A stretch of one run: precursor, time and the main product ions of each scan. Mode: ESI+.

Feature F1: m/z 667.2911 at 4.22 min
data = [
    (241.2024,8),
    (251.1226,9),
    (261.2308,9),
    (278.1448,8),
    (291.2308,11),
    (337.1059,100),
    (337.2351,21),
    (338.1123,22),
    (339.2527,29),
    (349.1703,8),
    (352.2160,11),
    (353.0823,14),
    (355.2081,12),
    (356.2164,12),
    (359.2243,9),
    (373.2302,43),
    (389.2091,9),
    (431.0918,8),
    (476.2442,8),
    (508.2553,16),
    (523.2084,9),
    (619.1146,9),
    (645.3491,8),
    (647.5017,11),
    (653.1054,9),
    (664.4697,9),
    (665.3976,12),
    (665.4679,11)
]

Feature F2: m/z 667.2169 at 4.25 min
data = [
    (233.0824,3),
    (337.1051,100),
    (337.2074,2),
    (338.1104,22),
    (339.1179,4),
    (339.2512,4),
    (353.1027,13),
    (355.2181,2),
    (665.4158,4),
    (665.4541,2)
]

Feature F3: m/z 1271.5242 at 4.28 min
data = [
    (205.1026,3),
    (259.1427,3),
    (415.1535,3),
    (515.3132,4),
    (524.3513,3),
    (548.6632,5),
    (630.4064,3),
    (781.1747,4),
    (790.8944,3),
    (800.3683,4),
    (818.4783,3),
    (853.3881,5),
    (945.0790,3),
    (955.4271,3),
    (1062.9633,5),
    (1111.9070,3),
    (1123.9794,4),
    (1130.6901,5),
    (1132.0442,5),
    (1144.5929,5),
    (1153.1616,3),
    (1187.4841,3),
    (1211.4817,8),
    (1212.4843,5),
    (1213.3000,3),
    (1235.1434,4),
    (1268.2468,4),
    (1271.5248,100)
]

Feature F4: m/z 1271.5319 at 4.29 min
data = [
    (221.0060,3),
    (245.0930,4),
    (421.0027,4),
    (493.2343,3),
    (509.2586,3),
    (530.0883,3),
    (540.2627,5),
    (636.7766,4),
    (651.1712,3),
    (679.3434,3),
    (725.5002,3),
    (754.2510,4),
    (883.5436,3),
    (911.0919,6),
    (958.4910,3),
    (975.4543,3),
    (984.4252,3),
    (1029.3455,5),
    (1050.2164,6),
    (1081.5844,4),
    (1158.1018,4),
    (1175.0465,3),
    (1208.7870,3),
    (1212.5065,10),
    (1213.5292,4),
    (1267.8064,4),
    (1268.4873,3),
    (1271.5370,100)
]

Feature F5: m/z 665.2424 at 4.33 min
data = [
    (89.0581,5),
    (173.1344,6),
    (175.1102,5),
    (215.1393,6),
    (227.1273,6),
    (267.2084,6),
    (285.1946,6),
    (308.1659,6),
    (337.1051,87),
    (338.0962,8),
    (351.1212,100),
    (352.1224,27),
    (358.2952,6),
    (365.1297,7),
    (370.2031,6),
    (371.1948,6),
    (381.2704,7),
    (394.7076,6),
    (428.7203,7),
    (435.2433,6),
    (455.6789,6),
    (508.7121,6),
    (510.9262,7),
    (511.7213,7),
    (623.2396,6),
    (632.2773,7),
    (633.6968,6),
    (646.3543,6)
]

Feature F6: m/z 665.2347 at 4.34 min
data = [
    (197.0106,2),
    (209.0071,3),
    (281.2150,2),
    (285.0931,3),
    (287.1966,3),
    (303.1862,3),
    (334.6656,2),
    (335.2071,2),
    (337.1049,75),
    (337.2303,4),
    (338.1093,21),
    (339.1106,4),
    (351.1212,100),
    (351.2496,2),
    (352.1250,23),
    (353.0857,3),
    (353.1299,8),
    (393.6949,3),
    (408.2748,2),
    (494.1566,3),
    (498.3548,2),
    (527.9941,3),
    (535.3957,3),
    (603.0091,3),
    (662.3610,7),
    (662.4053,4),
    (663.1722,4),
    (663.3937,5)
]

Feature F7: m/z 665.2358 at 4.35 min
data = [
    (87.0421,3),
    (149.0619,4),
    (165.1627,3),
    (207.0970,3),
    (217.0208,3),
    (225.1810,4),
    (298.1378,4),
    (303.1691,3),
    (307.0766,3),
    (335.2975,3),
    (337.1067,69),
    (337.1501,4),
    (338.1107,14),
    (339.1133,5),
    (340.9404,4),
    (351.0837,4),
    (351.1223,100),
    (351.3390,3),
    (352.1255,8),
    (353.1087,4),
    (382.3223,4),
    (409.2000,3),
    (494.9345,3),
    (571.3625,3),
    (574.1152,3),
    (662.3998,4),
    (662.4297,3),
    (663.4185,8)
]

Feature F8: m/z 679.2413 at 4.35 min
data = [
    (89.0538,6),
    (206.0777,6),
    (234.9827,6),
    (283.2284,7),
    (285.0571,7),
    (323.0589,8),
    (337.1042,50),
    (339.0956,6),
    (351.1226,54),
    (352.1272,11),
    (353.1236,6),
    (363.2213,8),
    (365.1351,100),
    (366.1422,37),
    (367.1421,9),
    (367.1918,6),
    (383.9730,10),
    (390.3082,6),
    (469.6589,6),
    (471.2211,9),
    (513.2108,7),
    (588.2020,6),
    (619.7437,6),
    (622.3576,8),
    (638.2535,9),
    (676.3555,6),
    (677.3735,14),
    (677.4444,16)
]

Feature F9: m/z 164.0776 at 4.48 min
data = [
    (105.0309,100),
    (124.0876,7),
    (133.9003,8),
    (164.0776,26)
]

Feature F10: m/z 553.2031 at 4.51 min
data = [
    (76.0424,3),
    (89.0559,3),
    (102.0637,4),
    (175.1080,3),
    (177.1148,5),
    (221.1493,3),
    (237.1829,3),
    (243.1425,3),
    (247.7971,4),
    (249.0214,3),
    (313.1238,4),
    (331.2333,3),
    (333.0878,15),
    (362.8016,4),
    (412.6872,3),
    (466.2261,3),
    (506.8558,3),
    (511.3079,4),
    (544.3049,6),
    (550.0596,4),
    (550.3075,3),
    (550.3782,4),
    (550.6494,6),
    (551.3203,23),
    (551.4417,3),
    (551.5652,21),
    (551.6599,11),
    (553.2050,100)
]

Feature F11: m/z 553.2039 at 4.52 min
data = [
    (89.0546,3),
    (121.0594,3),
    (144.0625,3),
    (188.1008,2),
    (189.1620,3),
    (215.1323,2),
    (277.2132,2),
    (299.1132,3),
    (331.1792,3),
    (333.0934,4),
    (337.1076,4),
    (361.2526,2),
    (388.3127,2),
    (389.3139,2),
    (390.3246,3),
    (395.1638,3),
    (451.2257,3),
    (492.3059,3),
    (501.3828,2),
    (511.7942,2),
    (549.9879,4),
    (550.3952,3),
    (550.6343,3),
    (551.3234,24),
    (551.3911,5),
    (551.5656,8),
    (551.6532,24),
    (553.2041,100)
]

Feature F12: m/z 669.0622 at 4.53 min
data = [
    (80.0528,7),
    (133.0861,5),
    (144.0752,4),
    (164.0932,4),
    (166.0870,10),
    (177.1114,3),
    (188.1006,4),
    (209.1208,3),
    (291.2309,3),
    (311.2051,5),
    (331.1802,3),
    (337.2193,3),
    (347.8932,3),
    (365.1408,11),
    (399.2552,3),
    (495.2478,5),
    (666.3152,3),
    (666.4685,4),
    (666.7083,5),
    (667.0618,20),
    (667.2994,3),
    (667.3991,13),
    (667.4685,3),
    (669.0603,100)
]

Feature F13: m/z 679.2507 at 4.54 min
data = [
    (133.0841,2),
    (337.1045,54),
    (338.1077,13),
    (365.1371,100),
    (366.1393,23),
    (367.1419,4),
    (654.3963,3)
]

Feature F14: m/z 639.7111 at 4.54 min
data = [
    (89.0562,6),
    (133.0871,5),
    (146.0985,2),
    (163.0736,3),
    (166.0898,3),
    (175.0969,2),
    (177.1096,6),
    (188.1028,4),
    (199.1264,4),
    (210.1164,3),
    (219.1213,3),
    (221.1400,3),
    (247.2060,3),
    (291.2330,5),
    (297.1669,16),
    (302.1812,2),
    (365.1353,15),
    (366.1371,6),
    (407.2040,3),
    (451.2283,3),
    (466.2424,2),
    (495.2565,3),
    (632.3867,2),
    (637.2960,2),
    (637.3657,8),
    (637.7121,22),
    (638.0604,8),
    (639.7079,100)
]

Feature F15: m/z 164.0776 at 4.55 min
data = [
    (105.0305,100),
    (106.0342,15),
    (164.0779,41)
]

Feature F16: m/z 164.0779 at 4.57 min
data = [
    (105.0308,100),
    (106.0351,17),
    (164.0781,38)
]

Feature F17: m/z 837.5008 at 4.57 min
data = [
    (89.0578,2),
    (121.0608,1),
    (133.0855,2),
    (166.0892,1),
    (177.1088,1),
    (199.1248,1),
    (221.1400,3),
    (243.1483,2),
    (247.2076,2),
    (254.1424,1),
    (276.1576,2),
    (287.1819,1),
    (291.2327,4),
    (292.2448,1),
    (335.2685,1),
    (365.1336,1),
    (419.2706,1),
    (613.2579,1),
    (705.8973,1),
    (804.9616,1),
    (805.0032,2),
    (826.5170,1),
    (827.5021,1),
    (834.4877,3),
    (835.0242,13),
    (835.5259,15),
    (835.6558,1),
    (837.4996,100)
]

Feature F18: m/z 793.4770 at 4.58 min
data = [
    (85.0949,1),
    (87.0442,1),
    (89.0575,1),
    (121.0608,1),
    (131.0728,1),
    (133.0846,4),
    (144.0759,2),
    (166.0889,1),
    (175.0953,2),
    (177.1109,3),
    (188.1001,1),
    (199.1218,1),
    (219.1246,1),
    (221.1384,1),
    (247.2085,1),
    (265.1690,2),
    (291.2338,3),
    (365.1365,2),
    (529.3030,1),
    (625.3442,1),
    (743.4167,1),
    (782.9839,1),
    (789.5273,1),
    (790.4623,5),
    (790.7305,1),
    (790.9893,12),
    (791.4934,11),
    (793.4738,100)
]

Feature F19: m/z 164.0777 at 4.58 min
data = [
    (105.0306,100),
    (106.0338,11),
    (164.0768,34)
]

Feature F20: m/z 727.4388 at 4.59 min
data = [
    (87.0404,2),
    (89.0558,4),
    (117.0870,1),
    (124.0796,1),
    (133.0846,7),
    (134.0881,1),
    (155.0992,2),
    (165.0893,1),
    (166.0900,1),
    (175.0968,1),
    (177.1113,5),
    (199.1258,2),
    (210.1138,1),
    (221.1386,4),
    (222.1418,1),
    (243.1513,2),
    (247.2066,2),
    (265.1646,2),
    (291.2395,2),
    (381.1119,1),
    (397.2434,1),
    (664.8972,1),
    (716.4372,2),
    (716.9430,1),
    (724.4241,2),
    (724.9540,18),
    (725.4570,14),
    (727.4333,100)
]

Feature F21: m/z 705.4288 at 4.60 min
data = [
    (365.1365,100),
    (366.1404,20),
    (705.4210,13)
]

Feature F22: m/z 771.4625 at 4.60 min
data = [
    (89.0562,1),
    (121.0611,1),
    (131.0703,1),
    (133.0846,5),
    (161.1207,1),
    (166.0892,1),
    (168.1032,1),
    (175.0950,1),
    (177.1111,4),
    (199.1237,1),
    (221.1416,2),
    (232.1340,2),
    (243.1554,1),
    (247.2023,2),
    (276.1568,2),
    (291.2333,5),
    (292.2401,1),
    (311.7086,1),
    (365.1383,1),
    (407.2050,1),
    (427.1096,3),
    (451.2368,1),
    (738.4454,1),
    (760.4473,1),
    (768.4469,2),
    (768.9790,19),
    (769.4827,13),
    (771.4606,100)
]

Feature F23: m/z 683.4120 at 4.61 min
data = [
    (85.0974,1),
    (89.0568,2),
    (131.0695,1),
    (133.0846,4),
    (144.0788,1),
    (155.0975,1),
    (177.1098,4),
    (188.1052,1),
    (199.1254,1),
    (209.1190,1),
    (210.1172,1),
    (221.1385,2),
    (243.1518,1),
    (247.2066,2),
    (291.2347,2),
    (292.2318,1),
    (337.1039,2),
    (338.1098,2),
    (365.1387,7),
    (366.1397,7),
    (367.1409,1),
    (645.2366,1),
    (672.4193,1),
    (672.9157,1),
    (680.3932,1),
    (680.9301,8),
    (681.4305,6),
    (683.4081,100)
]

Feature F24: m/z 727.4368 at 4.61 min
data = [
    (87.0402,1),
    (89.0560,3),
    (121.0623,1),
    (131.0685,1),
    (133.0845,4),
    (147.0758,1),
    (166.0884,1),
    (177.1130,2),
    (188.1012,1),
    (199.1246,1),
    (210.1168,1),
    (221.1390,1),
    (243.1503,1),
    (247.2079,2),
    (265.1641,1),
    (291.2368,2),
    (333.2137,1),
    (335.2538,1),
    (353.2158,1),
    (355.2279,1),
    (716.4443,1),
    (716.9344,1),
    (717.4587,1),
    (724.4211,1),
    (724.5076,1),
    (724.9548,12),
    (725.4544,9),
    (727.4349,100)
]

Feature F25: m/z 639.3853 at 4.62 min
data = [
    (85.0977,1),
    (89.0554,3),
    (102.0622,1),
    (127.1474,1),
    (131.0676,1),
    (133.0838,5),
    (144.0751,1),
    (155.0971,2),
    (165.0908,1),
    (166.0904,1),
    (177.1098,3),
    (199.1249,1),
    (209.1176,1),
    (210.1149,1),
    (221.1381,2),
    (243.1535,1),
    (247.2051,1),
    (253.1470,1),
    (291.2329,1),
    (292.2370,1),
    (339.1605,1),
    (451.2267,1),
    (628.3928,1),
    (628.8934,1),
    (636.3743,1),
    (636.9026,6),
    (637.4013,4),
    (639.3817,100)
]

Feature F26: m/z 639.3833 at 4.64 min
data = [
    (85.0952,2),
    (87.0393,1),
    (89.0551,2),
    (121.0600,1),
    (133.0834,3),
    (144.0732,1),
    (155.1000,1),
    (165.0890,1),
    (168.1072,1),
    (175.0978,1),
    (177.1123,4),
    (188.1013,1),
    (199.1235,1),
    (221.1349,2),
    (247.2042,1),
    (265.1682,1),
    (291.2281,2),
    (309.1818,1),
    (311.2043,1),
    (339.1560,1),
    (343.2185,1),
    (451.2360,1),
    (628.3898,2),
    (628.8892,1),
    (636.3803,2),
    (636.9050,7),
    (637.4006,4),
    (639.3810,100)
]

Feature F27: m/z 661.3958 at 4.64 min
data = [
    (85.0960,1),
    (89.0564,1),
    (91.0527,1),
    (102.0646,2),
    (121.0602,1),
    (133.0840,5),
    (155.1001,1),
    (165.0859,1),
    (166.0901,4),
    (177.1137,2),
    (188.1051,1),
    (209.1136,1),
    (210.1204,1),
    (221.1393,1),
    (247.2083,1),
    (265.1647,1),
    (355.2236,1),
    (399.2510,1),
    (407.2112,2),
    (628.8829,1),
    (650.9088,1),
    (658.3925,1),
    (658.4524,1),
    (658.7314,2),
    (658.9163,9),
    (659.0592,3),
    (659.4191,7),
    (661.3956,100)
]

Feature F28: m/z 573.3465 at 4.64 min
data = [
    (85.0973,1),
    (89.0553,2),
    (102.0629,1),
    (117.0884,1),
    (121.0617,1),
    (133.0837,3),
    (155.0986,2),
    (165.0886,1),
    (166.0922,1),
    (177.1139,3),
    (188.1019,1),
    (193.1177,1),
    (199.1263,1),
    (212.1343,1),
    (221.1388,1),
    (247.2106,1),
    (254.1410,1),
    (291.2343,2),
    (499.2772,1),
    (499.7856,1),
    (562.3505,1),
    (562.8510,1),
    (570.3343,3),
    (570.6646,1),
    (570.8495,3),
    (571.0071,1),
    (571.3557,4),
    (573.3430,100)
]

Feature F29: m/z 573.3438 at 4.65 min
data = [
    (87.0382,1),
    (89.0558,2),
    (121.0616,2),
    (124.0782,1),
    (127.1484,1),
    (133.0837,4),
    (144.0717,1),
    (155.0952,1),
    (165.0911,1),
    (166.0875,1),
    (177.1127,5),
    (188.1007,1),
    (199.1242,1),
    (210.1165,1),
    (221.1351,1),
    (232.1303,1),
    (247.2069,2),
    (254.1457,1),
    (291.2317,2),
    (499.2848,1),
    (562.3517,2),
    (562.8547,2),
    (570.3373,1),
    (570.6654,2),
    (570.8633,5),
    (571.0037,3),
    (571.3640,4),
    (573.3432,100)
]

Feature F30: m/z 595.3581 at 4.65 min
data = [
    (89.0555,3),
    (121.0627,2),
    (124.0789,2),
    (131.0696,1),
    (133.0846,4),
    (166.0878,2),
    (177.1133,2),
    (180.1006,2),
    (181.1044,1),
    (188.1017,2),
    (221.1363,1),
    (247.2055,1),
    (254.1453,2),
    (291.2263,1),
    (301.1570,6),
    (302.1569,10),
    (303.1701,4),
    (304.1734,4),
    (333.2220,1),
    (467.2394,1),
    (495.2497,1),
    (584.3625,1),
    (584.8738,2),
    (592.3469,3),
    (592.8640,4),
    (593.3839,4),
    (593.4427,1),
    (595.3568,100)
]

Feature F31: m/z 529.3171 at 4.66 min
data = [
    (80.0480,1),
    (87.0387,1),
    (89.0559,4),
    (121.0626,2),
    (133.0844,6),
    (134.0868,1),
    (147.0833,1),
    (165.0916,3),
    (166.0869,3),
    (175.1039,1),
    (177.1116,4),
    (188.1054,1),
    (199.1278,3),
    (209.1203,3),
    (210.1170,1),
    (221.1395,1),
    (223.1728,1),
    (247.1978,1),
    (254.1388,1),
    (265.1659,1),
    (333.2154,1),
    (518.3236,3),
    (526.3160,2),
    (526.6368,4),
    (526.8339,3),
    (526.9852,3),
    (527.3293,3),
    (529.3175,100)
]

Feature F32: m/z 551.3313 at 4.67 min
data = [
    (85.0975,2),
    (89.0555,2),
    (91.0491,1),
    (102.0668,1),
    (127.1479,1),
    (133.0858,5),
    (144.0776,1),
    (149.0891,1),
    (165.0913,1),
    (166.0903,1),
    (177.1116,2),
    (199.1202,1),
    (209.1190,1),
    (210.1217,1),
    (221.1309,1),
    (237.1392,1),
    (254.1402,1),
    (291.2311,1),
    (299.1870,1),
    (452.2340,1),
    (477.2659,1),
    (540.3256,1),
    (548.2933,1),
    (548.3870,2),
    (548.8190,2),
    (548.8614,3),
    (549.3540,5),
    (551.3306,100)
]

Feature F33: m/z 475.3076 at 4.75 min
data = [
    (85.0970,3),
    (89.0571,2),
    (133.0827,2),
    (165.0890,14),
    (177.1136,4),
    (473.3460,100),
    (475.3070,67)
]

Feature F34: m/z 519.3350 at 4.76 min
data = [
    (89.0567,3),
    (133.0832,2),
    (221.1358,2),
    (517.3703,100),
    (519.3325,53)
]

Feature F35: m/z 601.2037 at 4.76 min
data = [
    (89.0572,2),
    (121.1026,1),
    (123.1152,1),
    (133.0989,1),
    (153.1248,2),
    (157.1286,2),
    (167.1429,4),
    (185.1517,2),
    (188.1012,1),
    (200.2111,1),
    (209.1873,1),
    (233.0784,5),
    (234.2314,1),
    (247.2425,5),
    (248.2406,2),
    (265.2512,6),
    (266.2598,3),
    (283.2630,50),
    (284.2258,1),
    (284.2691,7),
    (296.7012,1),
    (381.0925,10),
    (479.1756,6),
    (480.1691,1),
    (597.3856,2),
    (597.7794,2),
    (598.3771,2),
    (601.2057,100)
]

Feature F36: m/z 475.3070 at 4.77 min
data = [
    (89.0557,3),
    (133.0850,3),
    (165.0860,4),
    (177.1100,3),
    (464.3208,2),
    (472.2944,2),
    (472.7972,3),
    (473.3449,83),
    (475.3070,100)
]

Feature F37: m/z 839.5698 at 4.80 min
data = [
    (819.5875,1),
    (835.6238,3),
    (836.5007,1),
    (836.6183,1),
    (837.5441,1),
    (839.5696,100)
]

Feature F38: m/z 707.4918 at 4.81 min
data = [
    (365.1385,1),
    (707.4918,100)
]

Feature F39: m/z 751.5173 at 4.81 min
data = [
    (751.5176,100)
]

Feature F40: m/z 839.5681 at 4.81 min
data = [
    (819.5917,1),
    (835.5994,1),
    (835.6329,1),
    (836.6125,1),
    (837.5830,1),
    (839.5699,100)
]

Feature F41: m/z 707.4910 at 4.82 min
data = [
    (365.1367,1),
    (707.4911,100)
]

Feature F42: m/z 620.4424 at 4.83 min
data = [
    (274.9303,2),
    (331.9592,2),
    (333.9535,2),
    (393.9733,3),
    (415.9678,2),
    (455.9856,2),
    (475.9939,2),
    (477.9915,6),
    (540.0030,10),
    (558.0121,3),
    (620.4434,100)
]

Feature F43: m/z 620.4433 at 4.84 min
data = [
    (393.9680,2),
    (413.9710,2),
    (475.9929,2),
    (477.9858,3),
    (540.0035,7),
    (558.0147,3),
    (620.4423,100)
]

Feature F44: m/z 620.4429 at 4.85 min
data = [
    (393.9742,2),
    (475.9916,2),
    (477.9897,3),
    (540.0073,9),
    (558.0209,2),
    (620.4420,100)
]

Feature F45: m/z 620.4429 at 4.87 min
data = [
    (393.9685,2),
    (455.9879,2),
    (475.9952,2),
    (477.9887,2),
    (540.0090,8),
    (558.0169,2),
    (620.4423,100)
]

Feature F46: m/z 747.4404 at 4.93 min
data = [
    (389.1700,3),
    (445.2340,100),
    (446.2357,22),
    (447.2368,3)
]

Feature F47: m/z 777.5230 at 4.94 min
data = [
    (312.1239,2),
    (315.0991,4),
    (355.2838,88),
    (356.2863,28),
    (357.2890,4),
    (389.1751,5),
    (445.2326,100),
    (446.2399,29),
    (447.2318,5),
    (448.2389,3),
    (773.5367,3),
    (775.5161,2)
]

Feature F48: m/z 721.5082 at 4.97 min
data = [
    (133.0574,1),
    (167.1028,1),
    (195.1042,2),
    (264.1772,1),
    (286.2809,1),
    (298.0436,2),
    (324.2612,1),
    (337.1063,3),
    (365.1256,2),
    (373.2172,2),
    (377.2601,1),
    (385.1841,4),
    (387.1761,2),
    (395.1503,1),
    (404.2160,1),
    (405.2936,1),
    (406.7931,2),
    (407.2741,2),
    (482.3970,2),
    (532.3765,1),
    (718.4651,2),
    (718.5212,2),
    (719.0521,2),
    (719.4407,1),
    (719.4924,2),
    (719.9630,1),
    (719.9904,2),
    (721.5067,100)
]

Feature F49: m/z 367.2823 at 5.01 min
data = [
    (160.1102,1),
    (227.0999,1),
    (243.1004,2),
    (247.1304,1),
    (280.2417,1),
    (285.1105,2),
    (301.0546,1),
    (303.2423,2),
    (305.6781,2),
    (328.1547,1),
    (351.2629,1),
    (363.7215,1),
    (364.1870,1),
    (365.1366,50),
    (365.1983,2),
    (365.2694,2),
    (367.2817,100)
]

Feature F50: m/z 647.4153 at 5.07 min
data = [
    (140.0679,3),
    (193.9160,2),
    (198.9788,2),
    (200.0277,2),
    (202.0904,3),
    (260.0312,2),
    (308.2206,2),
    (333.1765,2),
    (337.1054,100),
    (338.1074,11),
    (366.1372,3),
    (376.2095,2),
    (393.3025,2),
    (412.2390,2),
    (442.2155,3),
    (455.2809,2),
    (469.1903,2),
    (471.3881,14),
    (472.3837,8),
    (475.3594,3),
    (484.3854,2),
    (485.3565,2),
    (611.4158,2),
    (644.0373,2),
    (644.4134,5),
    (645.3406,3),
    (645.4395,6)
]

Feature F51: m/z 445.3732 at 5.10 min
data = [
    (155.0986,6),
    (165.0360,8),
    (165.0903,49),
    (166.0968,14),
    (179.1475,6),
    (186.1035,10),
    (213.1193,5),
    (222.1903,6),
    (229.0750,6),
    (235.1351,10),
    (243.1382,8),
    (245.1436,6),
    (271.0270,6),
    (281.2809,6),
    (289.3193,5),
    (293.2845,7),
    (294.2831,5),
    (327.2567,6),
    (357.2781,17),
    (359.0285,10),
    (389.1681,8),
    (412.3548,6),
    (425.3346,7),
    (427.3690,6),
    (432.0953,8),
    (442.1378,8),
    (443.3344,100),
    (445.3689,36)
]

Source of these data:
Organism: Homo sapiens
Acquired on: maXis
Material: feces
Clinical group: healthy
Project: DrugMetabolism
Accession: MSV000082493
